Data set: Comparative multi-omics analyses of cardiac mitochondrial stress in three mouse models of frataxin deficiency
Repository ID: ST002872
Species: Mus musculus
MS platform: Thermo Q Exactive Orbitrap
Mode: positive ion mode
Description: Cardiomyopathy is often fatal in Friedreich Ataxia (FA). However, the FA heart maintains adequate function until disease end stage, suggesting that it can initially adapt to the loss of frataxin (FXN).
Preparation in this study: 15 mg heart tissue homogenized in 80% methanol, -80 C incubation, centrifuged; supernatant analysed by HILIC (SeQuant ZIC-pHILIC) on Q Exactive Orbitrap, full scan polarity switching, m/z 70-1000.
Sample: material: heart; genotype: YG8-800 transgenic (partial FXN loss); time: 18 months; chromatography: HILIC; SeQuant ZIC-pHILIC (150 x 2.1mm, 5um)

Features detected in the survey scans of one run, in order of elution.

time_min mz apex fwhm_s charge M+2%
0.43 153.066 3.2e4 27 - -
0.54 125.071 4.8e5 36 - -
0.86 130.122 7.7e4 31 - -
0.86 153.066 3.2e4 24 - -
1.08 125.071 4.4e5 8 - -
1.46 115.123 5.4e4 22 - -
1.67 128.953 1.6e5 84 - -
1.80 536.165 8.1e4 11 1 30
1.80 628.194 3.0e4 11 1 -
1.82 684.202 7.4e4 11 1 44
1.82 610.183 7.3e4 9 1 32
1.82 554.175 3.4e4 11 1 -
1.85 832.239 3.1e4 15 1 66
1.87 398.240 2.6e5 10 1 -
1.87 768.537 2.1e5 9 1 15
1.87 449.348 1.5e5 12 1 -
1.87 414.214 7.1e4 9 - -
1.87 392.253 4.6e4 10 - -
1.89 421.316 2.0e5 9 1 -
1.89 148.993 4.2e4 29 - -
1.89 409.281 3.7e4 8 - -
1.91 304.175 1.0e5 12 1 -
1.91 432.237 3.5e4 8 - -
1.91 83.058 3.5e4 10 - -
1.91 445.233 3.3e4 7 - -
1.93 404.206 1.0e5 9 1 -
1.93 170.128 4.2e4 22 - -
1.96 387.179 7.6e4 9 1 -
1.96 442.337 5.1e4 10 - -
1.96 293.196 4.4e4 6 - -
1.96 387.192 4.0e4 9 - -
1.96 153.066 3.3e4 25 - -
1.98 291.216 2.2e5 9 1 -
1.98 308.242 2.1e5 10 1 -
1.98 195.138 1.4e5 9 - -
1.98 213.148 7.6e4 5 - -
1.98 87.044 6.5e4 8 - -
1.98 367.268 6.2e4 6 - -
1.98 310.222 4.9e4 8 - -
1.98 340.269 3.8e4 5 - -
2.00 233.174 4.1e5 11 - -
2.00 288.252 3.9e5 11 1 -
2.00 222.169 2.9e5 9 - -
2.00 250.200 2.1e5 5 - -
2.00 306.263 1.8e5 8 - -
2.00 272.059 6.9e4 4 - -
2.00 324.238 6.7e4 5 - -
2.00 288.180 5.7e4 6 - -
2.02 277.099 1.7e5 5 - -
2.02 474.232 1.6e5 8 - -
2.02 371.180 1.5e5 7 - -
2.04 113.059 1.4e5 4 - -
2.06 331.208 2.9e5 10 - -
2.06 514.191 1.9e5 6 - -
2.08 207.159 5.2e5 7 - -
2.08 234.133 4.6e5 8 - -
2.10 116.061 5.2e5 12 - -
2.10 128.061 4.7e5 10 - -
2.10 493.182 3.1e5 6 - -
2.10 191.043 3.1e5 20 - -
2.10 268.211 3.1e5 11 - -
2.10 154.023 2.6e5 11 - -
2.10 224.186 2.2e5 6 - -
2.12 299.983 2.8e5 6 - -
2.12 652.410 2.5e5 10 - -
2.12 166.038 1.2e5 13 - -
2.14 151.030 4.7e5 16 - -
2.14 491.185 4.2e5 11 - -
2.14 177.046 2.8e5 6 - -
2.14 153.027 2.0e5 7 - -
2.14 143.085 9.4e4 20 - -
2.16 608.383 3.5e5 10 - -
2.16 237.091 2.6e5 10 - -
2.16 238.992 2.4e5 11 - -
2.16 137.014 1.1e5 16 - -
2.18 648.379 4.8e5 11 - -
2.18 564.357 4.8e5 12 - -
2.18 692.404 2.4e5 15 - -
2.18 101.038 9.1e4 18 - -
2.20 165.028 3.5e5 18 - -
2.20 182.062 3.1e5 12 - -
2.20 347.203 2.0e5 10 - -
2.20 153.070 1.9e5 16 - -
2.20 684.437 1.7e5 10 - -
2.22 516.301 4.9e5 12 - -
2.22 225.081 3.8e5 10 - -
2.22 129.069 2.2e5 11 - -
2.22 605.356 2.1e5 5 - -
2.24 167.007 2.4e5 7 - -
2.24 141.010 1.7e5 17 - -
2.24 102.091 6.7e4 10 - -
2.26 248.082 2.6e5 13 - -
2.26 222.068 1.8e5 9 - -
2.26 140.026 1.2e5 7 - -
2.26 144.093 1.0e5 4 - -
2.26 265.109 9.1e4 4 - -
2.26 122.096 6.7e4 9 - -
2.28 215.125 2.7e5 7 - -
2.28 164.074 1.7e5 6 - -
2.28 154.077 1.0e5 18 - -
2.28 164.034 9.1e4 4 - -
2.28 477.229 6.0e4 7 - -
2.30 210.169 4.5e5 6 - -
2.30 472.274 3.9e5 11 1 -
2.30 371.227 1.9e5 10 - -
2.30 182.154 1.8e5 9 - -
2.30 218.175 1.6e5 7 - -
2.30 203.139 1.3e5 6 - -
2.30 117.091 1.0e5 9 - -
2.30 190.050 9.3e4 25 - -
2.30 334.933 7.6e4 7 - -
2.32 318.001 4.8e5 7 - -
2.32 428.248 2.9e5 11 1 -
2.32 237.105 2.3e5 12 - -
2.32 276.975 2.3e5 7 - -
2.32 267.064 1.7e5 7 - -
2.32 530.961 1.3e5 5 - -
2.32 138.994 1.0e5 7 - -
2.32 393.208 9.0e4 7 - -
2.32 165.031 8.9e4 6 - -
2.32 182.057 8.7e4 6 - -
2.32 300.192 8.7e4 9 - -
2.32 292.949 7.7e4 6 - -
2.32 359.028 7.5e4 9 - -
2.32 169.133 6.7e4 5 - -
2.32 420.259 6.6e4 12 - -
2.32 409.183 6.1e4 7 - -
2.32 488.223 5.7e4 6 - -
2.32 180.138 3.1e4 7 - -
2.34 327.201 4.9e5 9 1 -
2.34 204.138 1.6e5 11 - -
2.34 267.115 1.5e5 9 - -
2.34 165.113 1.4e5 14 - -
2.34 267.180 1.0e5 9 - -
2.34 182.138 8.0e4 5 - -
2.34 155.081 7.1e4 14 - -
2.34 759.220 6.3e4 9 - -
2.34 212.164 5.8e4 9 - -
2.34 685.201 5.1e4 9 - -
2.34 223.154 5.0e4 6 - -
2.34 536.164 4.8e4 7 - -
2.34 433.203 4.6e4 6 - -
2.34 115.086 4.4e4 8 - -
2.34 141.066 4.3e4 15 - -
2.37 156.138 1.6e5 14 - -
2.37 349.183 1.6e5 9 - -
2.37 172.133 9.1e4 13 - -
2.37 190.144 8.6e4 7 - -
2.37 289.162 8.6e4 6 - -
2.37 365.156 8.0e4 5 - -
2.37 251.084 7.9e4 13 - -
2.37 178.122 6.6e4 13 - -
2.37 166.122 5.6e4 14 - -
2.37 284.206 4.8e4 8 - -
2.37 112.075 4.5e4 6 - -
2.37 209.064 4.5e4 6 - -
2.37 195.087 4.3e4 15 - -
2.37 144.138 3.9e4 6 - -
2.37 253.164 3.1e4 6 - -
2.39 223.051 1.2e5 11 - -
2.39 384.222 9.4e4 10 - -
2.39 267.171 7.1e4 34 - -
2.39 162.076 5.2e4 18 - -
2.39 153.138 4.6e4 16 - -
2.39 170.117 4.5e4 14 - -
2.39 225.048 4.4e4 8 - -
2.39 462.290 3.1e4 10 - -
2.41 240.114 2.2e5 16 - -
2.41 322.240 1.2e5 8 - -
2.41 181.079 9.5e4 10 - -
2.41 368.279 9.1e4 14 - -
2.41 157.133 5.7e4 20 - -
2.41 367.196 4.0e4 8 - -
2.41 221.169 3.3e4 14 - -
2.41 72.081 3.1e4 9 - -
2.41 168.138 3.1e4 9 - -
2.43 305.156 4.2e5 8 1 -
2.43 321.130 6.1e4 6 - -
2.43 179.127 3.9e4 6 - -
2.43 136.076 3.8e4 9 - -
2.43 125.060 3.8e4 8 - -
2.43 167.081 3.6e4 10 - -
2.43 214.145 3.4e4 9 - -
2.43 144.065 3.3e4 11 - -
2.45 126.091 9.9e4 10 - -
2.45 209.138 7.5e4 8 - -
2.45 139.123 7.4e4 9 - -
2.45 104.107 6.0e4 18 - -
2.45 158.117 4.6e4 11 - -
2.45 191.164 3.9e4 10 - -
2.45 167.118 3.6e4 8 - -
2.45 143.118 3.2e4 90 - -
2.45 115.050 3.1e4 19 - -
2.47 226.098 1.7e5 13 1 34
2.47 209.072 1.2e5 10 - -
2.47 142.122 1.1e5 24 - -
2.47 169.079 8.4e4 243 - -
2.47 196.096 7.6e4 8 - -
2.47 152.107 7.6e4 15 - -
2.47 154.122 6.8e4 13 - -
